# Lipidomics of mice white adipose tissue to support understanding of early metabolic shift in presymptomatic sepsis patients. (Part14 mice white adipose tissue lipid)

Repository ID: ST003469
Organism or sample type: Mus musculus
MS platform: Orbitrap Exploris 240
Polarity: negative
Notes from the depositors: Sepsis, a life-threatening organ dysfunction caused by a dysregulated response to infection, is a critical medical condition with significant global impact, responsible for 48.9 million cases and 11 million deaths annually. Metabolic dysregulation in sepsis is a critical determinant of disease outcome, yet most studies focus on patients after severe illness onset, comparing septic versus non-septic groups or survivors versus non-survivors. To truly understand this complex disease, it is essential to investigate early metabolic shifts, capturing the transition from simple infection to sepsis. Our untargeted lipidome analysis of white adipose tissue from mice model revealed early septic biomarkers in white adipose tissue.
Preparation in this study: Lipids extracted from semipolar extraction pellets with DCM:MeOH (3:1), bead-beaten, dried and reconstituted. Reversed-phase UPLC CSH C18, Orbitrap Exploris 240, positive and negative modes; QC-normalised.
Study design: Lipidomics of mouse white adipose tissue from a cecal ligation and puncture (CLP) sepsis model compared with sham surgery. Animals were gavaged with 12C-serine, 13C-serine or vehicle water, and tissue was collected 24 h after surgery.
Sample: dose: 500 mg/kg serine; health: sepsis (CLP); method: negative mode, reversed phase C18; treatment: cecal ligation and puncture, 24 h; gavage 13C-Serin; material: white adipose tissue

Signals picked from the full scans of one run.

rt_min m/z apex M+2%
7.65 892.084 4.5e5 85
7.65 794.169 4.1e5 -
7.65 757.191 3.2e5 -
7.65 874.158 3.1e5 36
7.65 794.530 2.8e5 -
7.65 505.051 2.6e5 33
7.65 886.519 2.1e5 -
7.65 916.540 1.9e5 -
7.65 829.193 1.9e5 67
7.65 1130.463 1.4e5 -
7.66 795.166 4.8e5 39
7.66 871.183 3.7e5 -
7.66 820.188 2.1e5 85
7.66 1068.493 1.6e5 -
7.68 836.540 6.8e5 -
7.68 873.552 1.5e5 -
7.69 256.955 6.1e5 -
7.69 648.301 4.6e5 66
7.69 346.018 1.8e5 -
7.70 239.949 3.7e5 -
7.70 207.837 3.1e5 -
7.70 638.273 3.0e5 72
7.70 229.921 2.2e5 -
7.70 658.330 2.1e5 46
7.71 872.572 3.7e5 -
7.71 231.918 1.6e5 -
7.74 219.845 5.8e5 -
7.75 215.868 3.9e5 -
7.76 261.892 1.8e5 -
7.76 776.485 1.8e5 -
7.78 502.137 2.5e5 -
7.78 690.495 2.5e5 -
7.78 761.582 2.2e5 25
7.79 622.505 3.1e5 -
7.79 612.476 1.6e5 -
7.80 964.550 2.5e5 -
7.80 843.167 2.0e5 50
7.81 818.547 3.7e5 -
7.81 862.091 2.1e5 72
7.81 872.120 1.6e5 60
7.81 939.160 1.4e5 73
7.82 896.562 1.0e6 15
7.82 1026.520 2.9e5 -
7.82 820.547 1.9e5 -
7.82 871.163 1.8e5 -
7.82 845.566 1.4e5 -
7.84 958.533 5.7e5 -
7.84 878.591 4.0e5 19
7.84 728.283 2.7e5 102
7.84 729.416 1.5e5 -
7.85 893.155 7.7e5 69
7.85 833.188 5.5e5 60
7.85 879.193 4.7e5 67
7.85 803.105 3.3e5 -
7.85 567.088 3.3e5 37
7.85 804.105 2.8e5 -
7.85 521.083 2.8e5 -
7.85 864.575 2.7e5 20
7.85 805.104 2.5e5 21
7.85 880.537 1.9e5 28
7.85 874.482 1.7e5 -
7.85 869.164 1.6e5 -
7.85 863.161 1.4e5 -
7.86 806.495 6.4e5 26
7.86 868.465 4.3e5 27
7.86 1027.523 1.6e5 -
7.87 493.242 3.8e5 -
7.87 773.532 3.7e5 -
7.87 936.452 2.1e5 -
7.89 225.897 3.5e5 -
7.89 205.840 3.3e5 -
7.89 217.866 2.5e5 -
7.89 512.166 2.3e5 -
7.89 271.921 1.9e5 -
7.90 299.002 3.0e5 -
7.90 229.874 2.8e5 -
7.91 221.842 4.0e5 -
7.91 774.533 1.7e5 -
7.91 504.135 1.7e5 -
7.91 648.481 1.6e5 -
7.93 580.494 4.0e5 12
7.93 812.581 3.8e5 -
7.95 768.555 2.5e5 -
7.96 854.589 4.4e5 -
7.96 814.499 1.6e5 -
7.97 836.581 1.1e6 -
7.97 556.495 2.4e5 -
7.97 1094.099 1.9e5 -
7.98 1090.105 4.0e5 96
7.98 242.943 1.8e5 -
7.98 288.936 1.4e5 -
7.99 1047.115 3.1e5 -
8.00 971.222 4.9e5 27
8.00 995.125 2.3e5 -
8.00 899.565 1.9e5 -
8.00 996.196 1.6e5 -
8.01 968.223 1.0e6 79
8.01 1065.207 2.7e5 -
8.01 1006.154 2.2e5 -
8.01 1118.137 2.0e5 -
8.01 976.232 1.9e5 -
8.01 1120.137 1.8e5 -
8.01 729.177 1.7e5 -
8.01 993.200 1.5e5 -
8.01 1063.227 1.4e5 -
8.02 952.361 2.9e5 -
8.02 203.074 2.3e5 -
8.02 1007.151 2.3e5 -
8.02 959.229 2.2e5 -
8.02 922.494 2.0e5 -
8.02 670.121 1.9e5 -
8.02 317.072 1.8e5 -
8.02 1094.163 1.5e5 -
8.02 1130.462 1.4e5 -
8.02 201.071 1.4e5 -
8.03 932.518 1.0e6 23
8.03 805.569 9.5e5 -
8.03 977.230 7.5e5 75
8.03 1100.132 7.4e5 -
8.03 792.528 6.4e5 48
8.03 938.534 4.5e5 -
8.03 1039.130 4.4e5 -
8.03 298.047 3.9e5 -
8.03 952.108 2.8e5 -
8.03 1061.475 2.2e5 -
8.03 997.123 2.1e5 60
8.03 916.540 2.0e5 -
8.03 1068.492 1.7e5 -
8.03 581.069 1.5e5 -
8.04 241.056 1.1e6 -
8.04 696.497 1.0e6 12
8.04 224.027 8.9e5 -
8.04 203.087 6.1e5 -
8.04 1048.162 5.6e5 -
8.04 1102.132 5.6e5 49
8.04 579.070 4.6e5 -
8.04 1000.505 4.6e5 -
8.04 860.518 3.1e5 -
8.04 955.125 2.0e5 -
8.04 948.491 1.9e5 -
8.04 954.506 1.5e5 -
8.05 225.025 6.4e5 -
8.05 507.121 4.6e5 32
8.05 1038.131 4.0e5 -
8.05 741.160 3.4e5 -
8.05 854.523 3.4e5 -
8.05 299.044 2.8e5 -
8.05 1066.204 2.6e5 -
8.05 976.131 2.4e5 -
8.05 993.486 2.3e5 -
8.05 1064.210 1.9e5 -
8.05 671.119 1.6e5 -
8.05 995.199 1.6e5 -
8.05 1057.151 1.6e5 -
8.05 1142.181 1.4e5 -
8.05 1119.138 1.4e5 -
8.06 871.550 9.7e5 -
8.06 1027.195 2.8e5 -
8.06 1007.537 2.3e5 -
8.06 1005.153 2.3e5 -
8.06 241.063 1.6e5 -
8.07 1101.133 6.2e5 -
8.07 1001.508 2.9e5 -
8.07 669.119 2.8e5 -
8.07 1037.087 2.7e5 -
8.07 1062.477 2.6e5 -
8.07 886.522 2.4e5 -
8.07 802.657 2.0e5 -
8.07 580.071 2.0e5 -
8.08 832.511 3.9e5 -
8.08 1143.180 1.8e5 -
8.08 938.182 1.6e5 -
8.08 1084.131 1.5e5 -
8.10 887.567 9.1e5 19
8.10 463.113 2.6e5 -
8.10 977.132 1.8e5 -
8.10 937.182 1.5e5 -
8.10 828.536 1.5e5 -
8.10 787.574 1.4e5 -
8.11 737.553 7.3e5 -
8.11 927.561 2.1e5 -
8.11 866.594 2.0e5 -
8.12 840.574 5.0e5 -
8.12 796.598 3.6e5 -
8.13 894.481 2.7e5 -
8.13 734.512 1.6e5 -
8.13 911.566 1.5e5 -
8.14 653.086 2.7e5 -
8.15 869.164 8.8e5 95
8.15 865.592 3.8e5 -
8.15 903.154 2.7e5 65
8.15 671.099 1.8e5 -
8.15 745.050 1.7e5 -
8.16 685.501 2.8e5 -
8.16 599.509 2.7e5 -
8.16 814.557 2.6e5 -
8.16 552.499 1.8e5 -
8.16 862.597 1.7e5 -
8.17 852.575 1.1e6 -
8.17 947.181 7.3e5 70
8.17 854.588 5.9e5 -
8.17 896.186 3.5e5 62
8.17 922.075 2.7e5 103
8.17 731.531 1.9e5 -
8.18 932.105 9.2e5 70
8.18 646.481 1.8e5 -
8.19 598.505 7.0e5 -
8.19 684.497 6.9e5 -
8.19 896.562 4.8e5 15
8.19 782.493 1.9e5 -
8.19 988.505 1.4e5 -
8.20 858.547 5.4e5 -
8.20 920.517 2.7e5 -
8.20 878.550 2.3e5 35
8.20 588.476 2.3e5 -
8.20 780.531 1.9e5 -
8.20 629.384 1.9e5 -
8.22 521.082 8.0e5 28
8.22 666.492 4.1e5 -
8.22 638.281 3.9e5 51
8.22 628.251 3.6e5 99
8.22 879.193 3.3e5 64
8.22 958.533 2.5e5 -
8.22 522.195 1.6e5 -
8.23 1057.042 1.4e5 -
8.25 491.359 2.6e5 -
8.25 557.423 2.2e5 -
8.25 586.507 1.8e5 -
8.26 595.099 2.1e5 42
8.26 860.493 1.9e5 -
8.26 445.084 1.8e5 -
8.26 909.491 1.6e5 -
8.26 805.475 1.5e5 33
8.27 882.486 3.8e5 -
8.27 844.477 2.8e5 -
8.27 937.440 1.5e5 -
8.28 1494.029 3.6e5 40
8.28 1005.426 1.9e5 -
8.29 636.278 5.7e5 -
8.29 892.442 3.1e5 31
8.29 891.436 2.9e5 -
8.29 654.492 2.9e5 -
8.29 908.487 2.5e5 -
8.29 804.470 2.5e5 -
8.29 671.139 1.8e5 -
8.29 880.494 1.7e5 -
8.29 1085.126 1.5e5 103
8.30 944.457 5.2e5 18
8.30 585.485 3.8e5 -
8.30 1006.427 2.5e5 -
8.30 657.382 2.5e5 43
8.30 830.475 2.2e5 -
8.30 1012.446 1.5e5 -
8.30 1074.417 1.5e5 -
8.31 636.482 8.6e5 10
8.31 937.181 6.1e5 76
8.31 899.565 5.5e5 19
8.31 558.465 4.3e5 30
8.32 647.353 3.2e5 61
8.32 786.527 3.1e5 -
8.35 836.582 2.9e5 -
8.36 764.327 2.3e5 77
8.37 893.155 7.4e5 78
8.37 754.298 3.2e5 101
8.41 776.522 4.5e5 16
8.41 764.571 1.5e5 -
8.42 838.595 4.0e5 -
8.42 492.109 2.8e5 -
8.42 817.157 2.6e5 62
8.43 840.574 7.4e5 19
8.43 502.138 4.1e5 -
8.43 808.509 2.4e5 -
8.43 870.482 1.6e5 -
8.43 727.107 1.6e5 55
8.45 494.106 2.4e5 -
8.45 255.822 2.0e5 -
8.45 878.592 1.6e5 -
8.46 836.538 2.2e5 -
8.46 708.277 2.0e5 -
8.47 854.591 6.9e5 17
8.47 704.283 5.3e5 94
8.47 714.311 3.4e5 -
8.47 504.135 2.6e5 -
8.47 716.308 2.0e5 -
8.47 257.819 1.8e5 -
8.47 308.908 1.5e5 -
8.48 692.485 3.7e5 -
8.48 725.368 3.7e5 17
8.48 705.416 2.6e5 -
8.48 701.442 2.1e5 -
8.48 641.493 2.0e5 -
8.48 700.371 1.5e5 -
8.48 974.732 1.4e5 -
8.49 611.482 9.2e5 11
8.49 712.481 5.4e5 32
8.49 953.123 3.6e5 94
8.49 1141.982 3.0e5 65
8.49 637.515 2.9e5 -
8.49 288.936 2.0e5 -
8.49 675.369 2.0e5 -
8.50 716.342 3.7e5 -
8.50 692.515 3.1e5 -
8.51 304.914 5.9e5 -
8.51 668.467 5.8e5 14
8.51 723.370 5.0e5 -
8.51 440.889 1.7e5 -
8.51 902.485 1.5e5 -
8.52 624.500 1.7e5 -
8.52 685.397 1.6e5 -
8.52 310.931 1.4e5 -
8.53 717.339 3.5e5 -
8.53 242.943 3.0e5 -
8.53 633.455 2.3e5 -
8.54 840.516 1.7e5 -
8.54 640.472 1.5e5 -
8.58 683.470 2.4e5 -
8.58 755.431 1.8e5 -
8.59 751.457 1.4e5 -
8.60 786.565 4.7e5 -
8.60 764.327 3.2e5 76
8.60 758.294 2.0e5 -
8.60 790.501 1.4e5 -
8.61 754.298 5.4e5 101
8.61 263.889 1.7e5 -
8.67 219.845 9.1e5 -
8.67 782.495 2.1e5 18
8.69 207.837 4.4e5 -
8.69 734.512 1.8e5 -
8.69 878.485 1.4e5 -
8.70 743.139 4.9e5 56
8.70 816.516 2.0e5 14
8.70 833.188 1.7e5 57
8.71 205.840 4.2e5 -
8.71 261.892 2.5e5 -
8.72 221.842 5.7e5 -
8.72 724.609 3.8e5 17
8.72 209.834 1.4e5 -
8.72 752.522 1.4e5 -
8.74 783.599 2.7e5 17
8.74 714.578 2.1e5 45
8.74 792.597 2.0e5 -
8.75 709.551 2.5e5 -
8.75 656.262 1.7e5 30
8.76 803.461 2.2e5 28
8.77 808.470 1.8e5 -
8.79 778.560 6.0e5 -
8.80 229.874 3.1e5 -
8.80 640.516 1.6e5 -
8.81 764.523 1.1e6 -
8.81 838.596 7.3e5 15
8.81 740.484 6.5e5 -
8.81 802.455 4.4e5 -
8.81 870.439 2.3e5 -
8.81 654.267 2.0e5 -
8.82 913.580 5.7e5 21
8.83 231.918 2.0e5 -
8.85 708.503 1.4e5 -
8.86 887.564 6.7e5 19
8.86 582.510 3.9e5 12
8.86 702.508 3.2e5 17
8.87 650.497 2.9e5 -
8.87 774.539 1.7e5 -
8.87 1396.015 1.4e5 35
8.89 803.105 1.5e5 60
8.90 893.154 2.2e5 81
8.91 421.226 2.2e5 -
8.92 920.457 6.6e5 -
8.92 856.494 1.8e5 -
8.93 1085.128 9.7e5 -
8.93 867.435 4.6e5 -
8.93 982.428 3.2e5 20
8.93 913.441 1.9e5 -
8.93 1469.016 1.9e5 -
8.93 927.489 1.8e5 -
8.93 1050.416 1.8e5 22
8.93 1013.088 1.5e5 110
8.93 910.436 1.4e5 38
8.93 1043.396 1.4e5 -
8.93 909.444 1.4e5 -
8.94 1446.033 6.9e5 47
8.94 884.487 3.7e5 14
8.94 820.479 3.1e5 23
8.94 512.166 3.0e5 -
8.94 807.484 2.5e5 -
8.94 988.444 2.3e5 19
8.94 842.461 2.1e5 -
8.94 936.430 2.0e5 -
8.94 883.353 1.9e5 63
8.94 997.078 1.4e5 -
8.95 858.487 5.3e5 19
8.95 921.460 3.2e5 -
8.95 806.474 2.9e5 -
8.95 703.380 2.4e5 76
8.95 836.494 2.3e5 33
8.95 922.578 1.9e5 -
8.96 614.492 6.3e5 34
8.96 641.511 4.7e5 12
8.96 868.442 3.5e5 -
8.96 780.471 3.2e5 40
8.96 981.427 2.4e5 -
